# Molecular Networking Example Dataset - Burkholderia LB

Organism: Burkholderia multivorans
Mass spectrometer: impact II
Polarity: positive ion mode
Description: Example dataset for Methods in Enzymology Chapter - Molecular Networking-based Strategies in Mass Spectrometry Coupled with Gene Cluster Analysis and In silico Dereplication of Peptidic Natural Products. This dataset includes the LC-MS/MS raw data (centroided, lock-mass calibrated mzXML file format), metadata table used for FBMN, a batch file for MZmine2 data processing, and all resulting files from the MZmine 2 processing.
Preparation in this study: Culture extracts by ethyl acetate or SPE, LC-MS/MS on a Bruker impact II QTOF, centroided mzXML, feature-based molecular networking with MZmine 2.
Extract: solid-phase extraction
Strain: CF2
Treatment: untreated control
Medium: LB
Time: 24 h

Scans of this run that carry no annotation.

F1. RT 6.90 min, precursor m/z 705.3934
(70.0653, 23);(133.0600, 5);(183.1490, 12)
(211.1449, 9);(230.1138, 100);(310.2144, 7)
(705.3950, 39)

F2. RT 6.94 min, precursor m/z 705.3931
(70.0649, 24);(155.0822, 4);(183.1483, 9)
(213.0860, 6);(230.1133, 100);(337.2227, 8)
(705.3940, 36)

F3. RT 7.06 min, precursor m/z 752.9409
(70.0651, 12);(116.0704, 3);(183.1484, 5)
(215.1386, 8);(263.1388, 28);(360.1917, 100)
(752.9409, 18)

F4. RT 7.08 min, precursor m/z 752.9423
(70.0647, 8);(126.0547, 3);(183.1497, 4)
(211.1434, 5);(229.1550, 5);(263.1387, 27)
(360.1915, 100);(751.4353, 5);(752.9403, 19)

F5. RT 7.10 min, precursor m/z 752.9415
(70.0650, 8);(126.0546, 2);(183.1492, 3)
(211.1437, 5);(229.1538, 5);(263.1391, 28)
(360.1916, 100);(751.4362, 4);(752.9407, 21)

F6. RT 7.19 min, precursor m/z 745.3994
(70.0651, 23);(104.0527, 11);(155.0804, 12)
(201.1045, 8);(217.1329, 12);(229.1545, 100)
(245.1272, 13);(286.1770, 26);(383.2284, 47)
(743.4124, 7)

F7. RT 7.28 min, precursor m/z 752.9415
(70.0653, 4);(72.0805, 3);(195.1128, 2)
(211.1440, 2);(263.1392, 27);(360.1924, 100)
(459.2614, 4);(752.9430, 12)

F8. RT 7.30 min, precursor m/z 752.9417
(70.0653, 5);(211.1442, 2);(263.1392, 28)
(360.1921, 100);(361.1950, 22);(459.2608, 4)
(752.9421, 12)

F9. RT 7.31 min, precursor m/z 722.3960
(70.0647, 15);(120.0798, 5);(171.1123, 10)
(199.1072, 20);(229.1544, 21);(296.1974, 10)
(298.1769, 25);(344.1817, 11);(397.2445, 14)
(722.3971, 100)

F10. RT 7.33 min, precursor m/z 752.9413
(70.0650, 4);(72.0806, 3);(195.1131, 2)
(211.1442, 2);(263.1388, 25);(360.1917, 100)
(459.2609, 3);(752.9415, 12)

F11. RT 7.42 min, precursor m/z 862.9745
(70.0649, 6);(101.0710, 5);(199.1073, 9)
(227.1024, 33);(229.1167, 10);(245.1167, 9)
(344.1814, 100);(454.2296, 5)

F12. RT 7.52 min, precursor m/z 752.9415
(70.0652, 8);(126.0546, 3);(195.1131, 3)
(211.1436, 4);(229.1542, 3);(263.1386, 28)
(308.1980, 2);(360.1914, 100);(459.2611, 3)
(751.4317, 2);(752.9407, 18)

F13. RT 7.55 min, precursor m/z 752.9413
(70.0649, 9);(126.0541, 2);(183.1505, 3)
(229.1550, 5);(263.1389, 31);(360.1922, 100)
(459.2588, 4)

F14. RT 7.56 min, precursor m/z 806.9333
(70.0652, 15);(183.1484, 6);(197.1283, 8)
(211.1447, 5);(215.1389, 21);(230.1133, 71)
(245.1132, 100);(342.1810, 7);(365.2180, 5)
(453.2484, 5);(583.3248, 13);(611.3549, 5)
(799.4658, 7);(806.9327, 22)

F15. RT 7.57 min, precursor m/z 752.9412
(70.0648, 8);(126.0556, 2);(183.1486, 4)
(211.1452, 5);(263.1391, 29);(360.1915, 100)

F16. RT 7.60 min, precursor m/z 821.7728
(70.0647, 12);(101.0701, 5);(211.1432, 13)
(243.1077, 5);(245.1127, 21);(340.1633, 11)
(453.2462, 16);(821.7735, 100)

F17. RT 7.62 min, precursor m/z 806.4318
(70.0651, 18);(183.1493, 7);(211.1442, 5)
(215.1390, 17);(230.1135, 100);(245.1132, 71)
(337.2246, 6);(342.1823, 6);(365.2187, 5)
(455.2654, 6);(566.3302, 9);(583.3259, 9)
(594.3237, 6);(611.3542, 9)

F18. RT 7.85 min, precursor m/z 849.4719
(70.0659, 8);(169.1333, 6);(197.1287, 8)
(227.1021, 9);(296.1989, 8);(344.1821, 38)
(566.3297, 13);(841.8118, 3);(849.4731, 100)

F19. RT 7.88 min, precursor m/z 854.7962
(70.0650, 8);(226.1178, 8);(344.1811, 13)
(453.2474, 16);(566.3320, 6);(850.1418, 5)
(854.7966, 100)

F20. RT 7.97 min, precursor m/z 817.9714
(70.0650, 14);(183.1489, 9);(230.1133, 100)
(337.2249, 7);(594.3267, 4)

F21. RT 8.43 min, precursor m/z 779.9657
(70.0649, 11);(211.1430, 5);(245.1123, 100)

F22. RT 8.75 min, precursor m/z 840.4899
(211.1436, 40);(227.1029, 6);(344.1822, 21)
(409.2815, 5);(840.4897, 100)

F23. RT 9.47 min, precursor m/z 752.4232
(70.0648, 2);(229.1544, 26);(376.2590, 100)
(530.2964, 13)

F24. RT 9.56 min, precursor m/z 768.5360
(376.2593, 42);(393.2864, 15);(398.2414, 100)
(582.8571, 3)

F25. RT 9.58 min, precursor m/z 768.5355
(376.2581, 43);(393.2846, 16);(395.2320, 6)
(398.2398, 100);(404.2377, 3);(582.8568, 5)

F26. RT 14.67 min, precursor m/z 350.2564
(71.0859, 10);(112.0281, 51);(131.0008, 100)
(223.0479, 21);(295.1938, 61);(313.2051, 56)
(350.2574, 80)

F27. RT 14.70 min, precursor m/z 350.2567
(95.0850, 12);(112.0280, 33);(131.0015, 87)
(223.0484, 23);(295.1937, 69);(313.2056, 47)
(350.2566, 100)

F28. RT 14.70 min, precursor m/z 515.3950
(71.0856, 5);(85.1008, 9);(112.0280, 39)
(131.0014, 19);(231.1425, 45);(295.1950, 17)
(350.2573, 100);(515.3954, 47)

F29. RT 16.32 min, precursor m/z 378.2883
(131.0011, 100);(223.0503, 20);(323.2255, 54)
(378.2882, 85)
